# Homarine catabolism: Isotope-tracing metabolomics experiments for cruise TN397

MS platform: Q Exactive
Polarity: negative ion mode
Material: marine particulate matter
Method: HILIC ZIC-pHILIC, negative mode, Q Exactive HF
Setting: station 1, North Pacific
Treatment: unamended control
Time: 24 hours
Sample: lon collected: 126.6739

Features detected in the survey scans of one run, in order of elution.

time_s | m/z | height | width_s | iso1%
141 | 88.987 | 4.3e4 | 6 | -
142 | 61.043 | 6.3e4 | 7 | -
142 | 61.012 | 5.6e4 | 7 | -
144 | 152.986 | 5.8e4 | 11 | -
144 | 131.061 | 4.6e4 | 11 | -
146 | 215.056 | 4.2e5 | 16 | -
146 | 61.002 | 2.7e5 | 5 | -
146 | 248.766 | 6.5e4 | 9 | -
146 | 213.074 | 6.2e4 | 6 | -
146 | 170.047 | 5.5e4 | 8 | -
147 | 249.179 | 5.8e4 | 9 | -
147 | 151.051 | 7.0e4 | 26 | -
148 | 127.003 | 7.6e4 | 19 | -
148 | 80.011 | 4.2e4 | 5 | -
150 | 182.047 | 4.1e4 | 6 | -
151 | 117.020 | 1.2e5 | 12 | -
151 | 149.083 | 6.6e4 | 25 | -
151 | 91.039 | 6.3e4 | 20 | -
151 | 176.094 | 5.7e4 | 17 | -
151 | 473.283 | 4.4e4 | 8 | -
151 | 134.054 | 4.4e4 | 5 | -
151 | 252.101 | 4.0e4 | 7 | -
152 | 211.074 | 8.8e4 | 17 | -
152 | 336.328 | 7.3e4 | 37 | -
152 | 176.046 | 4.4e4 | 7 | -
152 | 115.014 | 4.3e4 | 6 | -
153 | 97.003 | 4.4e4 | 15 | -
153 | 179.093 | 4.2e4 | 9 | -
154 | 154.998 | 5.2e4 | 4 | -
155 | 115.006 | 6.6e4 | 94 | -
155 | 263.078 | 5.7e4 | 6 | -
156 | 214.080 | 9.5e4 | 16 | -
156 | 239.113 | 4.3e4 | 13 | -
156 | 117.055 | 4.2e4 | 15 | -
157 | 61.036 | 9.7e4 | 7 | -
158 | 99.019 | 4.1e5 | 27 | -
158 | 138.066 | 3.8e5 | 4 | -
158 | 134.071 | 2.5e5 | 4 | -
158 | 151.062 | 1.8e5 | 4 | -
158 | 139.051 | 1.7e5 | 5 | -
158 | 100.003 | 1.3e5 | 4 | -
158 | 126.030 | 1.1e5 | 4 | -
158 | 99.055 | 8.3e4 | 8 | -
158 | 142.050 | 7.9e4 | 57 | -
158 | 129.030 | 6.3e4 | 34 | -
158 | 134.046 | 5.5e4 | 10 | -
159 | 139.062 | 4.0e4 | 12 | -
160 | 146.965 | 5.7e4 | 9 | -
162 | 117.020 | 1.0e5 | 13 | -
162 | 103.029 | 5.3e4 | 30 | -
162 | 151.070 | 4.3e4 | 6 | -
163 | 348.870 | 1.5e5 | 12 | -
163 | 221.800 | 9.1e4 | 11 | -
163 | 136.862 | 9.0e4 | 12 | -
163 | 131.043 | 5.6e4 | 13 | -
163 | 61.043 | 5.6e4 | 15 | -
163 | 137.071 | 4.5e4 | 18 | -
163 | 172.051 | 4.2e4 | 6 | -
163 | 199.062 | 4.0e4 | 10 | -
164 | 123.901 | 4.1e5 | 8 | -
164 | 132.867 | 3.1e5 | 13 | -
164 | 560.876 | 2.3e5 | 11 | -
164 | 203.869 | 2.1e5 | 5 | -
164 | 346.872 | 1.7e5 | 11 | -
164 | 205.867 | 1.7e5 | 5 | -
164 | 125.899 | 1.5e5 | 15 | -
164 | 426.839 | 1.2e5 | 5 | -
164 | 223.798 | 1.0e5 | 7 | -
164 | 105.935 | 9.7e4 | 13 | -
164 | 212.835 | 8.1e4 | 6 | -
164 | 61.010 | 5.9e4 | 18 | -
164 | 127.896 | 5.9e4 | 11 | -
164 | 353.902 | 5.3e4 | 9 | -
165 | 169.833 | 2.1e5 | 15 | -
165 | 134.864 | 1.9e5 | 16 | -
165 | 167.836 | 1.5e5 | 15 | -
165 | 562.875 | 1.2e5 | 12 | -
165 | 214.833 | 1.1e5 | 5 | -
165 | 428.837 | 9.2e4 | 8 | -
165 | 132.929 | 8.5e4 | 8 | -
165 | 225.796 | 8.2e4 | 8 | -
165 | 99.044 | 4.7e4 | 11 | -
166 | 130.930 | 1.4e5 | 9 | -
166 | 137.054 | 5.8e4 | 23 | -
166 | 61.006 | 4.8e4 | 5 | -
166 | 116.034 | 4.1e4 | 15 | -
167 | 115.939 | 9.6e4 | 8 | -
167 | 61.036 | 9.2e4 | 7 | -
167 | 214.081 | 8.4e4 | 18 | -
168 | 134.054 | 5.7e4 | 14 | -
168 | 230.105 | 4.5e4 | 6 | -
168 | 179.057 | 4.4e4 | 12 | -
169 | 178.073 | 4.4e4 | 10 | -
169 | 193.073 | 4.3e4 | 9 | -
169 | 218.105 | 4.1e4 | 8 | -
169 | 176.094 | 4.1e4 | 10 | -
170 | 171.831 | 9.1e4 | 16 | -
171 | 97.972 | 4.8e4 | 6 | -
171 | 114.055 | 4.7e4 | 8 | -
173 | 122.024 | 6.5e4 | 36 | -
